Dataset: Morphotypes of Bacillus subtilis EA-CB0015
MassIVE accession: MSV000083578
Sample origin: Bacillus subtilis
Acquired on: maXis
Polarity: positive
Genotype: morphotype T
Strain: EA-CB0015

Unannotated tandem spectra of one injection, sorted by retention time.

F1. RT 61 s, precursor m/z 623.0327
289.9428 7
331.9514 15
351.9594 9
393.9691 23
413.9753 14
415.9709 14
455.9891 19
457.9794 6
475.9904 25
477.9879 41
540.0048 100
541.0075 12
558.0176 33
623.0320 96

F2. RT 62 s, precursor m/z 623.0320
331.9524 10
351.9579 8
353.9543 6
393.9686 20
413.9759 15
415.9708 13
455.9861 18
457.9839 8
475.9912 21
477.9872 37
540.0047 100
541.0099 10
558.0155 27
623.0321 93

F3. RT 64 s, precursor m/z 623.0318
289.9427 5
331.9516 10
351.9574 8
393.9682 19
413.9747 13
415.9713 12
455.9854 18
457.9844 5
475.9913 20
477.9882 37
540.0060 100
541.0068 8
558.0165 37
623.0322 99

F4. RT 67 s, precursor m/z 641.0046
105.0051 8
213.1017 7
240.9516 6
256.9965 5
287.9586 6
289.9478 7
327.9975 5
396.9492 5
466.4067 9
478.0141 8
581.9745 7
582.0253 13
602.0240 100
603.0283 12

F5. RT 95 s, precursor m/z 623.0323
289.9422 8
331.9525 15
351.9592 9
393.9692 24
413.9753 17
415.9719 15
455.9873 22
457.9826 7
475.9923 24
477.9886 41
540.0060 100
541.0099 12
558.0159 33
623.0321 91

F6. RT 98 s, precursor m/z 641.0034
249.0425 6
373.9591 7
431.2851 6
457.9767 6
517.9816 6
540.0005 12
562.0108 17
580.9949 6
582.0178 9
599.8460 7
602.0257 100
603.0315 22

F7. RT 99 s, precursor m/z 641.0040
354.0109 8
375.9237 8
537.9948 13
539.9791 8
540.0100 10
582.0256 14
602.0239 100
603.0388 24
619.9613 8
622.0380 9
637.8918 7
641.0017 11

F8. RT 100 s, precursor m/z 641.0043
373.9813 5
415.9479 4
455.9847 7
458.9352 4
497.9944 5
518.0037 10
540.0096 9
562.0148 8
582.0135 7
583.0189 4
602.0246 100
603.0168 12
604.0323 7

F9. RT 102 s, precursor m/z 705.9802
356.1214 6
396.0434 5
400.9854 5
492.1897 6
562.0098 8
582.0154 9
583.0295 5
602.0195 32
603.0216 7
622.0385 9
644.0082 100
645.0233 13
685.9932 9
705.9769 39

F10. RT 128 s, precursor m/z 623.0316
289.9410 8
331.9524 12
351.9585 8
393.9692 24
413.9750 14
415.9704 15
455.9863 20
457.9831 7
475.9927 24
477.9879 42
540.0046 100
541.0087 11
558.0157 34
623.0314 85

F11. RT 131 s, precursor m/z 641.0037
173.0559 5
191.9535 5
310.9678 7
313.2042 7
426.8513 6
455.9844 7
517.1414 5
518.0099 10
540.0308 8
582.0158 7
601.9438 10
602.0258 100
603.0192 13
626.2090 6

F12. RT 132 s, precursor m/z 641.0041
226.0838 7
270.8322 7
274.9322 6
282.8783 6
393.9707 14
424.9466 6
440.1268 7
500.7762 6
520.0087 7
540.0165 11
582.0095 9
602.0226 100
603.0240 15

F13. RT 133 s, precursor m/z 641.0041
394.9608 6
396.0030 5
455.9835 10
500.7401 6
517.9799 8
537.9979 5
540.0110 9
540.0533 6
582.0295 9
602.0227 100
602.9736 6
603.0199 16
636.0025 5
641.0079 15

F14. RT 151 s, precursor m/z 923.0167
226.0232 2
292.0196 2
301.0142 4
301.0706 100
302.0705 15
303.0673 8
304.1007 2
306.2449 2
622.0358 3
623.0235 2
711.7982 2
714.0206 2
790.0029 2
923.0135 21

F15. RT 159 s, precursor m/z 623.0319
289.9420 8
331.9532 12
351.9592 10
393.9695 25
413.9760 16
415.9703 13
455.9858 20
457.9818 8
475.9927 26
477.9877 38
540.0055 100
541.0082 12
558.0164 32
623.0324 91

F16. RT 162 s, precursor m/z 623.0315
289.9415 9
331.9518 12
351.9575 11
393.9699 24
413.9755 14
415.9711 16
455.9859 22
457.9809 6
475.9926 25
477.9893 38
540.0060 100
541.0090 13
558.0165 36
623.0320 93

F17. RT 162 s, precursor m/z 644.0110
110.0765 9
393.9638 8
415.9727 9
429.1056 7
517.9557 8
517.9988 13
520.0118 13
538.0141 12
582.0222 13
602.0201 100
603.0126 17
640.0202 7
640.9911 8
644.0124 45

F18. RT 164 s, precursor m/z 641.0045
175.1273 6
193.0730 6
229.1298 7
237.0190 7
477.9882 8
499.1287 7
518.0081 8
535.2886 6
539.9819 9
562.0052 12
582.0225 11
601.9414 7
602.0241 100
603.0206 8

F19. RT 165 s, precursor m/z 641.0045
200.1403 6
341.1864 6
371.9545 7
455.9814 11
468.8211 7
470.2963 6
499.9830 6
538.0277 8
557.5485 6
602.0230 100
603.0245 19
615.1924 7
637.9641 9
641.0134 13

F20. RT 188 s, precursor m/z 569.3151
128.9805 6
139.0899 4
151.0968 4
183.1488 9
185.1638 13
223.0551 5
235.0957 5
256.1852 5
297.0209 4
329.1888 5
432.1825 4
540.0139 5
545.1550 5
569.3110 100

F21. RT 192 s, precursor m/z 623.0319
289.9402 7
331.9529 13
351.9585 9
393.9696 23
413.9755 17
415.9720 15
455.9867 20
457.9840 7
475.9934 24
477.9883 39
540.0056 100
541.0062 11
558.0169 32
623.0320 86

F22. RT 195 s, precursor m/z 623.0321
289.9423 8
331.9523 14
351.9593 10
393.9686 27
413.9758 14
415.9713 14
455.9850 21
457.9849 7
475.9923 25
477.9875 40
540.0050 100
541.0076 12
558.0160 34
623.0308 88

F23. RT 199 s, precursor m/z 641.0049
166.0901 6
223.0755 5
243.0800 5
326.1349 8
326.1808 5
376.1799 5
455.9914 6
540.0206 6
562.0157 8
582.0048 5
602.0147 100
603.0429 6
621.9767 5
641.0059 14

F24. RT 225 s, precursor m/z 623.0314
289.9404 8
331.9536 13
351.9591 10
393.9677 25
413.9769 18
415.9712 15
455.9856 21
457.9815 8
475.9936 24
477.9887 40
540.0052 100
541.0083 13
558.0156 34
623.0315 88

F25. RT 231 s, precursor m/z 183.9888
106.0376 3
108.0070 28
120.0470 5
122.0077 36
123.0144 10
130.0430 9
131.9762 5
132.9615 4
132.9992 7
138.9674 5
165.9430 4
165.9796 100
166.9836 16
167.9743 9

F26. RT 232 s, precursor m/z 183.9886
105.0769 3
108.0067 33
109.0101 8
122.0079 26
123.0172 3
123.9634 3
130.0424 3
138.9693 8
139.9763 4
164.9742 5
165.9794 100
166.9861 9
167.9731 13
183.9852 3

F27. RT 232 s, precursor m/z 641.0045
151.0345 7
195.1019 8
298.8555 6
308.9849 8
519.9902 7
532.1408 6
539.9971 6
582.0091 7
602.0232 100
603.0154 14
622.0180 9
631.5176 7
637.9609 8
641.0017 8

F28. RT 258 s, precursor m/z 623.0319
289.9423 7
331.9513 12
351.9602 8
393.9674 22
413.9745 14
415.9704 14
455.9850 22
457.9817 6
475.9937 22
477.9878 34
540.0051 98
541.0103 11
558.0178 32
623.0325 100

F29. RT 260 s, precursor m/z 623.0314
289.9428 9
331.9538 11
351.9593 9
393.9693 21
413.9736 14
415.9712 14
455.9875 22
457.9824 6
475.9912 25
477.9890 42
540.0059 99
541.0079 12
558.0164 33
623.0323 100

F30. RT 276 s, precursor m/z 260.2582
97.0626 7
102.0910 7
187.1430 5
190.9650 5
216.2192 8
218.0070 5
237.0957 7
242.2524 23
255.1077 6
260.2557 100

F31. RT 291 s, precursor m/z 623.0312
289.9435 7
331.9540 13
351.9591 7
393.9690 21
413.9749 18
415.9732 12
455.9850 19
457.9832 8
475.9929 20
477.9875 38
540.0054 100
541.0076 14
558.0156 36
623.0323 96

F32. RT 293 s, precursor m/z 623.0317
289.9419 8
331.9534 11
351.9574 10
393.9680 21
413.9731 15
415.9708 15
455.9867 23
457.9835 8
475.9909 19
477.9880 38
540.0054 100
541.0063 11
558.0173 37
623.0323 92

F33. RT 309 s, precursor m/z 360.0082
95.0924 11
106.0525 35
123.1192 10
193.1825 9
194.1366 11
212.1342 9
212.2374 15
239.2490 10
256.2612 100
257.2905 11
259.0851 11
298.1040 11
300.2883 75
344.3131 15

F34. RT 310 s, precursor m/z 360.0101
97.1105 6
116.9889 9
137.1335 6
146.1187 7
173.0783 6
207.2110 7
217.0538 6
230.2442 7
256.2634 85
291.9324 6
300.2868 100
301.2933 16
317.0393 7
344.3155 9

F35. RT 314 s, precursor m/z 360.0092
106.0541 17
132.1095 36
149.1311 14
199.0600 17
207.2118 15
212.2352 30
238.2586 20
248.9044 14
256.2654 57
266.1132 19
274.2715 18
275.1159 15
300.2881 100
339.2147 15

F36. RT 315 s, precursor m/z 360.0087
129.1036 38
130.0889 28
132.1057 25
137.0107 14
147.1077 28
163.1528 14
194.9430 12
201.0137 13
238.9755 17
245.0937 13
256.2285 12
256.2632 91
300.2858 100
357.3193 19

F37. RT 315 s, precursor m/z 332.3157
102.0931 10
134.1034 5
137.0150 5
155.1098 6
166.9891 6
173.0710 5
210.8808 6
270.2392 6
270.2769 100
271.2839 30
284.0762 6
314.3062 9
315.3009 7
332.3156 70

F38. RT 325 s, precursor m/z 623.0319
289.9430 7
331.9532 14
351.9598 11
393.9692 24
413.9747 15
415.9716 15
455.9861 19
457.9805 8
475.9922 23
477.9890 38
540.0054 100
541.0073 15
558.0167 36
623.0327 79

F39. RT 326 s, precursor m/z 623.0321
289.9429 7
331.9514 14
351.9589 11
393.9688 24
413.9745 15
415.9699 15
455.9849 20
457.9847 8
475.9919 25
477.9871 38
540.0042 100
541.0071 13
558.0157 33
623.0313 83

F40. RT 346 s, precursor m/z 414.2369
149.0831 6
153.0904 5
231.0497 5
255.1159 6
272.0779 5
281.9885 6
295.1219 6
295.1864 6
330.1804 7
349.2206 7
354.3401 8
396.2302 36
397.2366 9
414.2315 100

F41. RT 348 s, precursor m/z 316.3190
106.0875 4
176.9832 3
188.1255 3
207.0947 3
212.2318 3
219.8500 3
223.0194 3
225.0418 3
236.0907 2
256.2616 29
272.2899 9
298.3125 16
299.3166 11
316.3182 100

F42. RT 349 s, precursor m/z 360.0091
102.0944 4
116.9877 5
117.0446 4
167.9933 4
193.9947 4
244.9317 4
256.2478 4
264.9898 4
298.3080 100
299.3097 13
300.3271 4
313.9517 4
342.3342 6
343.3352 5

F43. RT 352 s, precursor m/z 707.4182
102.0600 35
115.0906 59
183.1124 10
187.1414 18
198.1240 45
226.1194 100
227.1219 19
231.0958 29
309.1516 14
327.1712 11
368.2746 48
537.4910 17
558.2928 10
644.0080 11

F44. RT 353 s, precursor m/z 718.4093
102.0617 6
104.0629 6
111.1197 7
115.0918 24
195.0028 100
196.0016 11
226.1219 10
229.1238 5
265.1169 6
356.9968 6
483.1121 5
504.3582 5
523.4819 11
593.8991 6

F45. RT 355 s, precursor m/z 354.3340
95.0911 4
102.0940 2
106.0910 6
109.1063 2
117.0601 3
137.1363 2
166.9588 2
242.2213 2
310.3093 5
331.2217 3
335.0706 2
336.3248 18
337.3207 3
354.3340 100

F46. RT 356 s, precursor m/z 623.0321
289.9429 6
331.9508 14
351.9579 9
393.9675 22
413.9770 16
415.9705 12
455.9850 19
457.9826 7
475.9944 23
477.9877 43
540.0046 98
541.0096 13
558.0143 33
623.0312 100

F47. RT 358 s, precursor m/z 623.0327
289.9417 6
331.9525 11
351.9574 8
393.9691 25
413.9741 13
415.9708 13
455.9867 19
457.9797 6
475.9920 25
477.9879 39
540.0046 100
541.0098 13
558.0156 36
623.0317 83

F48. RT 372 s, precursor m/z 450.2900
152.1176 6
160.0170 7
167.1237 6
202.9221 5
222.0379 7
222.9019 6
238.0680 5
366.2494 6
396.8023 5
401.1620 6
420.1748 6
421.2328 7
436.0475 5
450.2864 100

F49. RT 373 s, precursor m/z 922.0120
234.8507 3
299.2570 3
304.2580 3
371.1816 4
380.2837 3
484.6700 3
551.1473 3
565.9645 3
644.0116 17
677.9938 5
705.2239 3
753.1393 3
789.9952 3
922.0119 100

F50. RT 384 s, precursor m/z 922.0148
121.0661 6
172.1257 6
195.0059 6
218.0806 5
283.0823 7
301.1409 24
361.0249 5
397.2903 5
420.9294 5
499.3619 5
677.9703 6
739.4428 5
914.8823 5
922.0126 100

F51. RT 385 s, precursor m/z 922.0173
140.0703 3
147.0113 3
301.1389 18
308.1169 3
314.2770 3
316.1769 3
345.0923 3
348.0672 4
370.8748 3
546.9620 3
665.8674 3
728.5850 3
789.9975 5
922.0093 100

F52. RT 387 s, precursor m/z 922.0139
193.0777 3
245.8880 4
252.9198 4
301.1432 15
348.0694 5
447.2341 4
499.3636 5
551.4982 5
578.9332 4
622.0324 3
644.0197 8
677.9738 5
685.2757 4
922.0170 100

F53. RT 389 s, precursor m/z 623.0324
289.9421 8
331.9513 15
351.9579 12
393.9687 24
413.9768 17
415.9728 14
455.9862 24
457.9837 7
475.9929 27
477.9864 40
540.0065 100
541.0110 9
558.0164 34
623.0319 87

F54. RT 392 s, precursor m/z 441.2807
109.0291 3
177.0085 3
185.0419 100
186.0482 9
187.0531 3
203.0573 3
237.0235 6
267.1115 3
280.2294 4
303.1898 3
331.1838 3
331.2206 5
377.2542 3
441.2804 24

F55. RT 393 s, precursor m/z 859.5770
185.0414 26
186.0462 1
203.0525 1
279.2273 1
341.3048 11
342.3082 4
441.2801 100
442.2852 20
443.2873 6

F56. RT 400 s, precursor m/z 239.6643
126.0860 10
134.0963 12
140.0942 12
143.0750 25
146.8885 14
154.1135 9
165.1069 34
184.1172 10
189.0943 10
198.2227 13
204.1174 57
210.1258 16
218.1353 100
230.0938 17

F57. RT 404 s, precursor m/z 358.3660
102.0603 1
102.0918 2
106.0891 8
107.0946 2
120.0713 4
121.0705 1
232.1128 1
296.3276 1
315.3437 1
340.2857 1
340.3582 15
341.3582 4
356.3545 2
358.3652 100

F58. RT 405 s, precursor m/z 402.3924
102.0975 7
117.9604 3
190.9622 3
283.2578 4
284.2645 3
296.3283 5
297.3339 3
338.3377 3
340.3551 100
341.3596 23
358.2329 6
384.3765 4
385.3929 4
402.3897 92

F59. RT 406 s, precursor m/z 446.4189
132.1049 6
146.1001 4
146.1199 15
189.0522 4
253.0556 4
322.3238 4
340.3569 18
341.3419 4
369.3134 5
384.3807 69
385.3343 4
385.3846 22
443.3315 4
446.4163 100

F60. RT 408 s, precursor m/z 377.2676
142.0485 49
153.0912 18
171.1019 15
207.0303 18
308.2274 22
312.3304 22
326.2302 25
328.2462 18
343.2210 18
344.2373 20
352.2147 40
362.2630 15
370.2274 100
371.2280 25

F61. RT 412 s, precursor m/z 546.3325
245.2414 2
246.9910 3
263.0523 4
264.0542 4
319.0562 4
319.1043 38
320.1111 5
375.1694 100
376.1735 21
431.2318 20
432.2357 3
487.2969 4
494.0012 2
509.2773 4

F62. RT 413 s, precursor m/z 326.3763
125.1006 6
152.1096 8
181.0464 6
185.0067 7
186.1373 7
186.2250 34
187.2293 11
209.0805 8
230.9289 6
239.7401 5
326.3716 100

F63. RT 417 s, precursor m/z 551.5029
109.1037 10
123.1163 9
137.1345 10
149.1373 7
176.9924 34
194.9722 9
195.0023 100
269.0451 6
355.3181 38
356.3228 13
376.1668 6
398.0892 6
549.3040 11
551.5067 18

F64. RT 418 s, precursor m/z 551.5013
109.1033 12
123.1205 15
133.0850 9
153.1722 8
176.9911 37
195.0024 100
239.2321 12
269.0447 7
355.3168 46
356.3206 15
370.2280 7
457.2563 9
549.3129 27
551.4999 16

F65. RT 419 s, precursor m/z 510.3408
109.1043 6
155.0130 12
255.2302 4
256.2641 15
257.2754 5
283.2610 19
311.2917 100
312.3008 16
313.2947 4
341.3010 33
355.3121 10
507.2671 11
508.2716 13
510.3395 5

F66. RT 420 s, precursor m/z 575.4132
133.1044 6
180.0995 4
219.1741 18
227.0654 4
228.9762 4
242.9673 4
259.1753 7
261.0388 6
300.2883 32
460.3663 6
479.0074 4
507.2727 7
572.2946 4
575.4113 100

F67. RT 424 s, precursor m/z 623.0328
287.9468 5
289.9422 5
331.9529 10
351.9568 6
393.9689 19
413.9765 15
415.9718 13
455.9868 15
475.9921 20
477.9895 39
540.0061 100
541.0064 10
558.0169 30
623.0303 85

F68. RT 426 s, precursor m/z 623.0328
289.9435 6
331.9536 11
351.9618 6
393.9694 20
413.9769 11
415.9723 11
455.9860 18
457.9840 7
475.9927 21
477.9901 34
540.0052 100
541.0062 11
558.0165 30
623.0327 100

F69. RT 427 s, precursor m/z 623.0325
289.9439 6
331.9527 12
351.9589 8
393.9701 22
413.9738 15
415.9742 15
455.9877 19
457.9854 8
475.9922 21
477.9877 42
540.0062 100
541.0074 11
558.0161 32
623.0320 89

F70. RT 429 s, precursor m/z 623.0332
289.9417 9
331.9528 9
351.9595 11
393.9682 24
413.9778 12
415.9689 16
455.9856 22
457.9795 7
475.9924 27
477.9893 46
540.0054 100
541.0120 10
558.0168 37
623.0315 89

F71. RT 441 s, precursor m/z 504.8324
102.0595 30
185.1669 26
199.1795 71
201.1245 92
213.1568 32
227.1778 100
229.1158 46
295.2343 30
324.2135 67
328.1838 60
342.2017 29
441.2621 43
455.3143 29
502.3804 33

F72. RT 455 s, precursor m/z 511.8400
102.0593 22
185.1654 21
199.1803 95
201.1226 81
209.1898 33
227.1755 100
229.1180 37
245.1832 17
283.2633 17
328.1852 61
338.2299 42
342.2011 32
356.2420 21
441.2710 35

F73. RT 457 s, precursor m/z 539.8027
97.0730 9
109.1011 11
111.1207 10
123.1194 8
155.0138 16
174.1084 8
209.1929 8
282.2732 11
287.1422 8
369.3354 100
370.3360 24
483.2091 13
537.4877 32
539.7985 8

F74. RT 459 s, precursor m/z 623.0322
289.9426 8
331.9523 14
351.9607 7
353.9517 6
393.9686 24
413.9745 16
415.9701 13
455.9853 22
475.9929 22
477.9869 39
540.0044 100
541.0075 12
558.0168 29
623.0314 98

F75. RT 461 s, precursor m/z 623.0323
289.9430 7
331.9536 11
351.9584 7
393.9688 20
413.9744 13
415.9711 13
455.9870 17
457.9826 6
475.9924 21
477.9884 37
540.0057 97
541.0076 10
558.0167 31
623.0323 100

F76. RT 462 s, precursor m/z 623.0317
289.9427 6
331.9522 12
351.9617 7
393.9691 21
413.9732 16
415.9707 13
455.9862 20
457.9812 8
475.9936 24
477.9874 39
540.0060 100
541.0076 11
558.0161 31
623.0315 100

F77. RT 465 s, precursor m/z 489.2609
109.1015 3
149.1312 3
168.0018 3
169.0921 3
186.0797 3
189.1614 3
195.0024 5
200.8562 3
225.0726 3
292.1387 3
314.2436 3
341.1755 16
369.3382 8
489.2590 100

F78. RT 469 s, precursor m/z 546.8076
123.0850 24
132.1015 38
133.1026 100
148.0891 22
153.0945 42
213.1486 35
231.1515 21
375.1628 32
399.1983 30
401.1848 23
438.1774 27
465.1211 23
493.1939 25
500.1563 23

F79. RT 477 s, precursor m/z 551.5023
95.0871 8
96.0909 8
155.0127 7
181.1215 9
193.0804 9
221.0787 9
239.2350 10
253.1483 8
256.2611 11
285.1396 7
383.3116 8
383.3493 31
549.3192 100
551.5035 23

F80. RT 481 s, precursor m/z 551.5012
95.0893 8
109.1059 14
111.0453 11
123.1193 10
138.1383 6
158.1583 7
235.1266 6
239.2432 9
253.2568 12
363.1628 6
401.2392 6
548.5316 7
549.3182 100
551.4989 22

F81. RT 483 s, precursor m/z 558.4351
102.0946 2
256.2621 100
257.2657 21
556.5319 1
558.4351 26

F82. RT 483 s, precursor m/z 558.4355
102.0952 4
256.2628 100
257.2649 20
258.2706 2
558.4342 26

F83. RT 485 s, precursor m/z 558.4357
102.0949 3
256.2623 100
257.2659 20
558.4371 26

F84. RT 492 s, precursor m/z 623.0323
289.9407 9
331.9508 18
351.9562 9
393.9679 22
413.9769 15
415.9720 15
455.9853 25
457.9807 8
475.9932 26
477.9877 43
540.0054 100
541.0100 10
558.0165 32
623.0319 78

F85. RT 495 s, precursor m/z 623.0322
289.9458 6
331.9532 12
333.9485 6
351.9583 8
393.9678 25
413.9749 17
415.9736 14
455.9873 22
475.9921 28
477.9883 45
540.0059 100
541.0084 14
558.0147 35
623.0329 95

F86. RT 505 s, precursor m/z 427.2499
179.0037 23
197.0105 51
198.9890 27
213.0054 81
214.9906 31
217.0011 37
229.0007 46
231.0110 17
232.9979 64
247.0117 100
248.0110 21
265.0673 29
279.0870 19
427.2498 45

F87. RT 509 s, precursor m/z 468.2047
165.9800 5
166.9879 12
167.9957 100
169.9945 10
198.9617 5
199.9670 31
201.9613 10
255.2141 78
256.2183 13
257.2122 9
269.0374 5
450.1978 5
466.2971 5
468.2068 14

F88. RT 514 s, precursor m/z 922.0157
111.1221 5
126.1468 6
198.9426 5
198.9740 14
214.1391 4
225.1803 5
259.1743 4
537.4849 5
551.4971 7
753.3492 4
753.4606 12
754.4327 5
754.4769 12
922.0200 100

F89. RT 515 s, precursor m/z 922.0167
125.0910 4
182.9104 5
195.0032 13
198.9702 9
287.1487 5
304.1283 5
339.2645 5
537.4648 5
753.4203 7
753.4698 18
754.4705 17
767.4864 6
781.4858 5
922.0191 100

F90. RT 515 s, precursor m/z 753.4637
198.9462 10
198.9760 100
216.9792 18
239.2328 9
267.2654 9
341.3009 8
475.2409 10
497.2272 8
537.4910 39
565.5131 15
566.5167 12
579.5364 23
580.5297 12
753.4567 46

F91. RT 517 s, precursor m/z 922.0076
135.0456 4
166.1117 4
198.9737 14
213.1066 3
537.4869 9
551.5089 4
595.2951 4
677.9826 4
753.4689 11
754.4584 5
755.4958 5
781.4753 4
789.9948 3
922.0149 100
